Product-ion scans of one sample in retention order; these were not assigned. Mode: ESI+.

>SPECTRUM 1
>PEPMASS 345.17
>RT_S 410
n|mz|rel_int
1|119.0858|82
2|157.1015|60
3|239.1434|63
4|267.1379|64
5|271.1689|59
6|281.1541|84
7|285.1484|64
8|299.1640|154
9|327.1598|205
10|345.1685|999

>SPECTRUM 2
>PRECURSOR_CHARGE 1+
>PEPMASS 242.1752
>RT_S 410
n|mz|rel_int
1|107.0857|79
2|109.0650|88
3|111.0442|487
4|125.0598|101
5|135.1170|176
6|145.1015|131
7|163.1120|217
8|181.1226|999
9|224.1649|82
10|242.1732|90

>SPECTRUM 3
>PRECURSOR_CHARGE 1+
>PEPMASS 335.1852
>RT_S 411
n|mz|rel_int
1|157.1014|256
2|159.1173|300
3|271.1334|290
4|271.1695|506
5|289.1437|280
6|289.1798|426
7|299.1643|559
8|317.1385|432
9|317.1750|626
10|335.1848|999

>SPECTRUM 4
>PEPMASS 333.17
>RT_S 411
n|mz|rel_int
1|107.0856|138
2|119.0858|150
3|145.1012|143
4|157.1015|142
5|269.1538|287
6|287.1640|331
7|297.1483|162
8|315.1591|436
9|315.1961|157
10|333.1688|999

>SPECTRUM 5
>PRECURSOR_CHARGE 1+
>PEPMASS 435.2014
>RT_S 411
n|mz|rel_int
1|95.0858|216
2|109.1016|216
3|119.0858|223
4|133.1014|227
5|145.1013|212
6|353.1765|266
7|371.1847|291
8|399.1746|249
9|417.1902|436
10|435.2017|999

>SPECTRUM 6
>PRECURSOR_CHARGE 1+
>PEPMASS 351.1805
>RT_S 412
n|mz|rel_int
1|95.0492|636
2|119.0857|456
3|147.0807|273
4|155.0706|304
5|165.0913|999
6|269.1538|245
7|287.1641|365
8|315.1589|272
9|333.1700|379
10|351.1794|563

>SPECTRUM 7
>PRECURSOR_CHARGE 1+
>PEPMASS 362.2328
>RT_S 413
n|mz|rel_int
1|93.0700|413
2|107.0857|196
3|119.0857|177
4|121.1013|191
5|136.1123|440
6|162.1280|221
7|178.1229|450
8|206.1543|268
9|344.2229|471
10|362.2339|999

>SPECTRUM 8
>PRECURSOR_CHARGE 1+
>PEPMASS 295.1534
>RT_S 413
n|mz|rel_int
1|111.0443|372
2|121.1013|730
3|173.0963|354
4|189.1277|355
5|191.1069|458
6|231.1383|999
7|249.1485|373
8|259.1327|676
9|277.1433|805
10|295.1525|630

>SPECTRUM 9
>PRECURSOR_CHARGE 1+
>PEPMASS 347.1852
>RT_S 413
n|mz|rel_int
1|119.0853|105
2|159.1168|108
3|171.1156|131
4|283.1691|306
5|301.1429|116
6|301.1796|210
7|311.1638|210
8|329.1386|114
9|329.1749|367
10|347.1850|999

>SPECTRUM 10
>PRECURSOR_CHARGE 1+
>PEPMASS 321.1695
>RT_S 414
n|mz|rel_int
1|93.0700|178
2|119.0858|187
3|139.0755|202
4|157.1016|177
5|243.1381|181
6|257.1537|438
7|275.1643|410
8|285.1486|312
9|303.1588|525
10|321.1688|999

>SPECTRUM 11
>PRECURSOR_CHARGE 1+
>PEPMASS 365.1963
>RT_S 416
n|mz|rel_int
1|119.0857|303
2|157.1014|272
3|283.1690|352
4|301.1435|371
5|301.1797|441
6|319.1542|332
7|329.1751|441
8|347.1491|388
9|347.1860|529
10|365.1956|999

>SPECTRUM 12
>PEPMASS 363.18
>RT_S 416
n|mz|rel_int
1|133.1014|128
2|145.1014|128
3|257.1544|130
4|271.1692|145
5|281.1545|149
6|299.1641|262
7|317.1752|175
8|327.1592|290
9|345.1701|437
10|363.1792|999

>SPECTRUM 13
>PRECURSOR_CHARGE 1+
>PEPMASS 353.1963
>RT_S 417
n|mz|rel_int
1|93.0701|178
2|95.0493|173
3|95.0857|171
4|97.0649|170
5|109.0649|138
6|111.0806|354
7|139.0755|936
8|157.0863|999
9|165.0915|143
10|317.1754|162

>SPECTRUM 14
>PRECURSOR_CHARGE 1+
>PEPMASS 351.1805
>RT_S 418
n|mz|rel_int
1|145.1015|291
2|259.1690|296
3|269.1539|385
4|273.1487|285
5|287.1643|659
6|305.1745|400
7|315.1585|529
8|333.1699|762
9|333.2070|288
10|351.1798|999

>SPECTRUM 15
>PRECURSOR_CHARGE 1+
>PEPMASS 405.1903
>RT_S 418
n|mz|rel_int
1|107.0856|109
2|161.0966|117
3|295.1698|104
4|341.1748|169
5|359.1854|105
6|369.1660|104
7|369.2111|104
8|387.1787|233
9|387.2274|123
10|405.1895|999

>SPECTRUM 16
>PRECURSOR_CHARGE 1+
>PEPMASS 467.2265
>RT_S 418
n|mz|rel_int
1|93.0699|109
2|119.0856|97
3|121.1011|116
4|135.0807|106
5|145.1013|102
6|149.0966|95
7|161.0969|101
8|447.3479|105
9|449.2187|118
10|467.2255|999

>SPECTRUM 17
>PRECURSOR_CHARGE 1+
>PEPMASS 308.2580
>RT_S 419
n|mz|rel_int
1|87.0442|132
2|98.0602|163
3|104.0707|618
4|116.0707|439
5|170.1178|423
6|172.1335|439
7|184.1335|210
8|238.1805|382
9|240.1961|930
10|308.2581|999

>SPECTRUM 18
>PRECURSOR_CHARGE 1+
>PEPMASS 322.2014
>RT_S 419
n|mz|rel_int
1|121.0649|126
2|124.0758|87
3|138.0912|37
4|192.1382|26
5|220.1336|56
6|238.1440|30
7|286.1812|50
8|287.1640|24
9|304.1906|274
10|322.2018|999

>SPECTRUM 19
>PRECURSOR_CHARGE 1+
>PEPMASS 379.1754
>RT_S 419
n|mz|rel_int
1|159.1171|254
2|171.1166|257
3|269.1535|281
4|297.1479|274
5|315.1588|485
6|333.1697|335
7|343.1547|343
8|361.1648|539
9|361.2028|275
10|379.1729|999

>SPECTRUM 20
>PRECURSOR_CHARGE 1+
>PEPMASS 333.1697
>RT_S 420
n|mz|rel_int
1|119.0857|158
2|157.1018|153
3|159.1165|149
4|171.1169|195
5|269.1537|316
6|287.1638|431
7|297.1485|211
8|315.1589|442
9|315.1965|147
10|333.1687|999

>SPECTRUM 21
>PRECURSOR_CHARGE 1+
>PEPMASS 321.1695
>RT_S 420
n|mz|rel_int
1|107.0857|225
2|119.0857|212
3|215.1431|241
4|243.1377|222
5|257.1537|444
6|261.1485|238
7|275.1643|381
8|285.1488|309
9|303.1585|626
10|321.1688|999

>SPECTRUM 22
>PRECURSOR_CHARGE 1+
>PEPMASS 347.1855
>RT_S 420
n|mz|rel_int
1|107.0856|108
2|131.0858|107
3|171.1171|132
4|283.1691|253
5|301.1433|128
6|301.1800|199
7|311.1641|160
8|329.1377|125
9|329.1746|354
10|347.1847|999

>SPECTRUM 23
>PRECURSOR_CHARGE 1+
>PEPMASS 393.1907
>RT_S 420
n|mz|rel_int
1|119.0858|299
2|133.1016|255
3|145.1016|273
4|157.1016|260
5|311.1636|389
6|315.1585|255
7|329.1750|448
8|357.1699|369
9|375.1800|608
10|393.1888|999

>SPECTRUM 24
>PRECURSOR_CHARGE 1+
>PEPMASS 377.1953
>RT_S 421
n|mz|rel_int
1|107.0859|69
2|157.1016|66
3|313.1432|76
4|313.1798|100
5|331.1536|80
6|331.1912|102
7|341.1759|84
8|359.1493|103
9|359.1868|149
10|377.1949|999

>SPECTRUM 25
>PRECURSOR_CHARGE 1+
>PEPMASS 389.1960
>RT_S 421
n|mz|rel_int
1|107.0857|92
2|119.0859|81
3|157.1019|92
4|297.1847|78
5|325.1801|114
6|343.1915|170
7|353.1758|105
8|371.1472|77
9|371.1855|207
10|389.1951|999

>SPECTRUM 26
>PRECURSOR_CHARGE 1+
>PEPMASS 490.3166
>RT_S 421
n|mz|rel_int
1|81.0701|23
2|93.0700|41
3|110.0966|814
4|150.1279|21
5|416.3165|94
6|444.3110|19
7|454.2948|26
8|462.3223|28
9|472.3063|384
10|490.3170|999

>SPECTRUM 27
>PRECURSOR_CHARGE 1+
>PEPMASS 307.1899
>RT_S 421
n|mz|rel_int
1|141.0549|201
2|151.0756|540
3|189.1278|207
4|207.1382|218
5|231.1384|474
6|249.1486|386
7|263.1621|255
8|289.1434|188
9|289.1797|219
10|307.1900|999

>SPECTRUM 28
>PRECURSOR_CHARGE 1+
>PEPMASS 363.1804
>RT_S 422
n|mz|rel_int
1|145.1013|125
2|171.1172|125
3|257.1537|181
4|271.1693|173
5|281.1541|155
6|299.1641|351
7|317.1751|243
8|327.1591|225
9|345.1701|418
10|363.1793|999

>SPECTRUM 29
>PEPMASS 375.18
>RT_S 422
n|mz|rel_int
1|107.0856|94
2|171.1173|78
3|283.1690|87
4|297.1484|80
5|311.1639|100
6|329.1744|133
7|339.1941|84
8|357.1701|207
9|357.2072|99
10|375.1783|999

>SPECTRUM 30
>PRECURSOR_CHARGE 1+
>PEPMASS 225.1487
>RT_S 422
n|mz|rel_int
1|95.0856|91
2|107.0857|136
3|109.1013|999
4|121.1013|170
5|147.1169|194
6|149.0963|294
7|165.1276|123
8|189.1275|159
9|207.1382|190
10|225.1487|330

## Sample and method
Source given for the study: environmental samples
Instrument: Q Exactive
Sample: method: C18 reverse phase, positive ESI, Q Exactive; latitude and longitude as deposited: 34.85 N, 121.50 W; extract: PPL solid-phase extraction, methanol elution; material: seawater dissolved organic matter
Title: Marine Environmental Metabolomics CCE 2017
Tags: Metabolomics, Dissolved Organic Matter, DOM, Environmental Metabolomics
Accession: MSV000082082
